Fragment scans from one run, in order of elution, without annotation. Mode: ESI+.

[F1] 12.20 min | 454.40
++++ [above 60% of base peak] | 436.30
+++ [25-60%] | 390.37 357.21
++ [5-25%] | 454.67 434.64 424.08 417.28 344.90 337.20 322.88 290.01 280.08 209.96 209.05 136.43
+ [below 5%] | 435.35

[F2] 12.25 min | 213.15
++++ [above 60% of base peak] | 213.09 185.10
++ [5-25%] | 195.13 186.10 168.23
+ [below 5%] | 157.84 131.99 85.94

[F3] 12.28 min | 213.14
++++ [above 60% of base peak] | 213.13
+++ [25-60%] | 185.17
++ [5-25%] | 195.27 186.19
+ [below 5%] | 196.22 183.13 168.00

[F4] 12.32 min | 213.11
++++ [above 60% of base peak] | 213.09 185.17
++ [5-25%] | 195.14 186.18
+ [below 5%] | 168.60

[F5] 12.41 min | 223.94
++++ [above 60% of base peak] | 164.87
++ [5-25%] | 207.07 205.99 205.33 186.79 174.84 166.76 149.16 139.01 136.98 126.10 120.65 92.99
+ [below 5%] | 223.98 213.61 211.75 209.22 195.99 191.95 191.20 183.23 178.93 171.94 167.98 158.11 153.41 135.78 113.05

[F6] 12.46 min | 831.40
++++ [above 60% of base peak] | 813.12
+++ [25-60%] | 794.44 784.09 748.98 746.02 718.49 540.37 498.04
++ [5-25%] | 777.29 763.02 760.01 702.81

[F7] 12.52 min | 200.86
++++ [above 60% of base peak] | 128.82
+++ [25-60%] | 182.92 146.83
++ [5-25%] | 128.13 110.89

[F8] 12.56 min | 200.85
++++ [above 60% of base peak] | 128.79
+++ [25-60%] | 182.88
++ [5-25%] | 146.79 127.55 110.81
+ [below 5%] | 182.20

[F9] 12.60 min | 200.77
++++ [above 60% of base peak] | 128.79
+++ [25-60%] | 183.00
++ [5-25%] | 182.33 146.72 110.86
+ [below 5%] | 158.96 100.79 98.82

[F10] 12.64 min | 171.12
++++ [above 60% of base peak] | 125.91
+++ [25-60%] | 85.89
++ [5-25%] | 170.94 153.74 152.77 142.96 114.93 114.30 97.90 96.91 82.23
+ [below 5%] | 126.96 88.97 74.96 69.10

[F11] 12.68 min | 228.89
++++ [above 60% of base peak] | 210.90 146.82
+++ [25-60%] | 128.84
++ [5-25%] | 209.95 192.94 146.04 140.79 128.14 110.61
+ [below 5%] | 229.19 82.90

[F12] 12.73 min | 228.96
++++ [above 60% of base peak] | 210.91 146.84
+++ [25-60%] | 128.80
++ [5-25%] | 210.17 192.96 146.17 141.06 110.71
+ [below 5%] | 183.03 161.29 100.89

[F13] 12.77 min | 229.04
++++ [above 60% of base peak] | 210.95 146.81 128.80
+++ [25-60%] | 210.17
++ [5-25%] | 228.86 213.22 206.33 192.91 140.98 110.78 100.87
+ [below 5%] | 187.29 140.35 70.87

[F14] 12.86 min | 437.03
++++ [above 60% of base peak] | 418.05 262.09 227.03
+++ [25-60%] | 418.88 409.25 403.95 358.97 352.27 345.33 335.05 323.56 278.85 214.08
++ [5-25%] | 436.83 433.49 413.20 388.37 382.57 336.78 314.95 236.71
+ [below 5%] | 334.20 244.32

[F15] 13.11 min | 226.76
++++ [above 60% of base peak] | 209.02
++ [5-25%] | 220.75 217.61 211.68 210.17 197.79 189.70 141.13 140.14 116.84 108.09 100.05
+ [below 5%] | 199.07 191.03 166.96 128.83 85.86

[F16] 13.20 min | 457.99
++++ [above 60% of base peak] | 421.92 416.60 398.91 366.67 302.01
+++ [25-60%] | 439.00 425.41 410.99 325.04 319.73 311.06 280.44 272.28 269.12 260.48 242.89
++ [5-25%] | 449.09 442.70 440.13 429.83 396.43 383.53 365.93 344.17 323.28 321.93 313.15 221.04

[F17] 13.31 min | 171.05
++++ [above 60% of base peak] | 125.93
+++ [25-60%] | 142.94 114.84
++ [5-25%] | 154.05 153.33 125.07 113.88 97.03 86.96 86.00
+ [below 5%] | 151.96 108.90 98.10 88.83

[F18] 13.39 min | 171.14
++++ [above 60% of base peak] | 125.90
+++ [25-60%] | 142.97 114.89
++ [5-25%] | 113.75 88.53 86.87 85.95
+ [below 5%] | 152.93

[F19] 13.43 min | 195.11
++++ [above 60% of base peak] | 70.04
++ [5-25%] | 166.97 151.97 137.96 134.97 97.95

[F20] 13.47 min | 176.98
++++ [above 60% of base peak] | 176.78 158.90
++ [5-25%] | 158.26 148.91
+ [below 5%] | 146.84 90.89

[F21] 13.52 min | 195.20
++++ [above 60% of base peak] | 70.06
++ [5-25%] | 193.31 178.42 167.14 138.06 135.02 98.18 69.29 57.96
+ [below 5%] | 150.97

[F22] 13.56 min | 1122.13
++++ [above 60% of base peak] | 990.06
+++ [25-60%] | 877.94
++ [5-25%] | 1077.63 1063.86 889.85 858.59 790.20 778.11 766.14 566.01 442.07 441.45
+ [below 5%] | 969.92 879.23 870.07 767.08 454.92

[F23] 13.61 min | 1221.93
++++ [above 60% of base peak] | 1090.01
+++ [25-60%] | 989.91 978.02 878.04
++ [5-25%] | 1090.79 991.11 978.97 953.57 890.23 865.82 845.60 778.07 765.44 745.81
+ [below 5%] | 1067.78 1008.12 886.98 734.09 653.88 645.81

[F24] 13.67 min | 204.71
++++ [above 60% of base peak] | 185.88 176.79
+++ [25-60%] | 205.09 186.99 146.24
++ [5-25%] | 197.49 194.29 190.38 189.36 188.22 182.56 175.82 174.72 173.96 162.46 160.28 158.69 148.42 145.16 136.35 132.90 108.28
+ [below 5%] | 192.25 169.07 157.53

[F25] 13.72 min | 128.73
++++ [above 60% of base peak] | 110.93
++ [5-25%] | 82.62 68.98
+ [below 5%] | 128.70 110.27

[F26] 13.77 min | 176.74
++++ [above 60% of base peak] | 176.89 158.98
++ [5-25%] | 174.74 160.03 158.31 152.00 149.17 135.01 121.17 106.84 94.18
+ [below 5%] | 148.33 129.75 78.90

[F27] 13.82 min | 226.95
++++ [above 60% of base peak] | 209.01
+++ [25-60%] | 85.95
++ [5-25%] | 207.95 203.65 198.94 195.18 180.88 168.84 153.99 125.04 113.75 99.93 97.97
+ [below 5%] | 209.98 195.95 181.86 152.40 116.93

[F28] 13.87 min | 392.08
++++ [above 60% of base peak] | 374.04 373.14 148.94
+++ [25-60%] | 363.61 263.97 260.32 245.04 171.98
++ [5-25%] | 388.76 377.66 375.26 357.57 349.31 319.75 280.47 276.09 275.04 271.85 270.18 262.12 254.82 239.99 233.89 232.81 218.08 211.77 205.89 150.43

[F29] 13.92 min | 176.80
++++ [above 60% of base peak] | 176.75 159.02
++ [5-25%] | 158.15 148.15 135.18 121.84
+ [below 5%] | 149.06 120.95 108.18 95.09

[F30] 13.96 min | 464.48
++++ [above 60% of base peak] | 447.29 446.03
+++ [25-60%] | 440.86 437.53 422.97 410.30 401.95 400.44 392.09 368.77 332.23 317.96
++ [5-25%] | 432.70 421.06 394.28 376.57 330.99 328.99 319.79 301.91 278.88 253.64 244.23 202.16 200.00 194.06 166.05
+ [below 5%] | 247.91

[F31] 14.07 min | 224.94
++++ [above 60% of base peak] | 164.90
+++ [25-60%] | 207.05 181.12
++ [5-25%] | 225.03 223.31 215.54 207.76 205.84 200.99 198.42 197.03 196.12 191.87 179.95 178.20 176.89 168.15 166.04 163.96 155.03 153.31 136.05 132.96 120.93 113.89 100.04 92.84 85.80

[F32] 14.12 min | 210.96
++++ [above 60% of base peak] | 193.06 183.01
+++ [25-60%] | 194.07 126.98 85.89 70.03
++ [5-25%] | 211.16 192.22 187.58 181.00 175.09 166.95 154.96 146.84 141.03 137.95 108.94 69.21
+ [below 5%] | 204.73 178.33 169.10 166.01 165.25 136.34 128.91 104.97

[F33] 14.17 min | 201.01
++++ [above 60% of base peak] | 128.79
++ [5-25%] | 182.97 146.86 128.06 110.95
+ [below 5%] | 146.03

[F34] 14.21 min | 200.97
++++ [above 60% of base peak] | 128.83
+++ [25-60%] | 182.98 110.90
++ [5-25%] | 146.76 128.18 100.95
+ [below 5%] | 164.99 115.91

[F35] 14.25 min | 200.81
++++ [above 60% of base peak] | 128.76
+++ [25-60%] | 182.90
++ [5-25%] | 146.80 110.74
+ [below 5%] | 176.37 159.77 115.84

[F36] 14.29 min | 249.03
++++ [above 60% of base peak] | 231.00
+++ [25-60%] | 203.00
++ [5-25%] | 204.91 175.04 160.08 158.11 91.02

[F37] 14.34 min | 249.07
++++ [above 60% of base peak] | 230.98
+++ [25-60%] | 202.94
++ [5-25%] | 231.83 219.75 204.97 175.05 158.12
+ [below 5%] | 185.92 174.21 136.07 90.99

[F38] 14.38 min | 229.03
++++ [above 60% of base peak] | 210.92
+++ [25-60%] | 146.77 128.85
++ [5-25%] | 193.05 183.00 140.89 128.12 110.87 82.99 71.02
+ [below 5%] | 228.99 209.99 181.97 170.81 169.88 145.70 98.22

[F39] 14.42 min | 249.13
++++ [above 60% of base peak] | 231.00
+++ [25-60%] | 203.05 174.90
++ [5-25%] | 220.97 204.82 186.06 158.05
+ [below 5%] | 230.25 202.43 90.99

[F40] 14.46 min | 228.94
++++ [above 60% of base peak] | 210.85
+++ [25-60%] | 146.79 128.76
++ [5-25%] | 209.96 193.06 170.10 140.91 127.88 110.69 100.80
+ [below 5%] | 201.00 145.78

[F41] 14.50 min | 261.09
++++ [above 60% of base peak] | 135.98
+++ [25-60%] | 233.01
++ [5-25%] | 243.80 215.75 154.76 147.07 134.99
+ [below 5%] | 174.93 91.33

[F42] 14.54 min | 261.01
++++ [above 60% of base peak] | 136.01
+++ [25-60%] | 232.93
++ [5-25%] | 215.69 155.05 146.85
+ [below 5%] | 233.64

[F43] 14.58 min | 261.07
++++ [above 60% of base peak] | 136.01
+++ [25-60%] | 232.96
++ [5-25%] | 215.66 154.95 147.13
+ [below 5%] | 244.25

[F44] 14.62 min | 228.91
++++ [above 60% of base peak] | 210.88
+++ [25-60%] | 146.81 128.74
++ [5-25%] | 210.12 193.04 192.39 187.64 140.95 126.69
+ [below 5%] | 170.87 169.85

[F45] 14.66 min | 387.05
++++ [above 60% of base peak] | 368.69
+++ [25-60%] | 387.16 369.51 363.65 354.38 350.31 331.57 312.98 270.26
++ [5-25%] | 367.26 351.13 341.95 340.45 330.33 296.99 292.49 274.64 267.86 260.93 255.26 246.00 245.33 241.00 239.82 227.80 224.15 202.13 185.30

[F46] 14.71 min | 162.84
++++ [above 60% of base peak] | 144.81 106.86
+++ [25-60%] | 120.88 115.80
++ [5-25%] | 159.91 159.18 147.06 146.04 134.95 134.08 130.28 126.87 105.12 100.64 94.49 88.97 85.06
+ [below 5%] | 143.82 114.94 81.04 70.81

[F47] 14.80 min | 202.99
++++ [above 60% of base peak] | 184.90 129.80
+++ [25-60%] | 203.13 183.82 128.80
++ [5-25%] | 174.10 161.18 159.14 158.43 155.74 148.69 147.93 146.61 144.99 121.02 112.03 110.79
+ [below 5%] | 189.67 172.52 171.84 160.29 145.81 116.33

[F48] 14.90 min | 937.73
++++ [above 60% of base peak] | 919.08 838.13
+++ [25-60%] | 904.45 880.51 864.96 855.19 850.65 818.82 773.54 719.75 661.50
++ [5-25%] | 920.17 901.96 899.64 890.94 881.73 878.78 875.21 852.63 846.82 836.95 832.53 817.86 771.40 761.49 749.87 645.64 460.81

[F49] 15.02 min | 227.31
++++ [above 60% of base peak] | 209.06
++ [5-25%] | 227.11 209.99 208.41 199.18 180.97 99.93 86.09 85.47
+ [below 5%] | 183.86 166.90 154.20 152.85 141.18 140.03 114.00 98.80 96.14

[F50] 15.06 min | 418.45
++++ [above 60% of base peak] | 346.89 285.91
+++ [25-60%] | 400.19 394.89 386.09 348.59 274.03
++ [5-25%] | 403.56 401.14 383.38 362.13 358.15 334.89 327.77 309.01 303.30 302.08 300.15 296.95 254.86 234.98 211.20
+ [below 5%] | 391.34 356.04 328.59

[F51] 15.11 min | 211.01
++++ [above 60% of base peak] | 192.88 183.11
+++ [25-60%] | 182.24 85.91 69.92
++ [5-25%] | 211.04 200.85 195.74 193.97 192.22 185.34 174.94 173.88 169.05 166.92 164.82 155.17 154.56 151.10 146.86 140.89 138.17 128.76 126.88 111.21 82.87 70.85 67.03

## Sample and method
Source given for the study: lichen-associated bacterial communities
Acquired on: Ion trap LC/MS Thermo
Preparation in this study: Bacterial extracts analysed by LC-MS on a Thermo ion trap instrument in positive ionisation mode.
Method: positive mode, ion trap LC-MS
Project: lichen-associated bacterial communities extracts positive mode
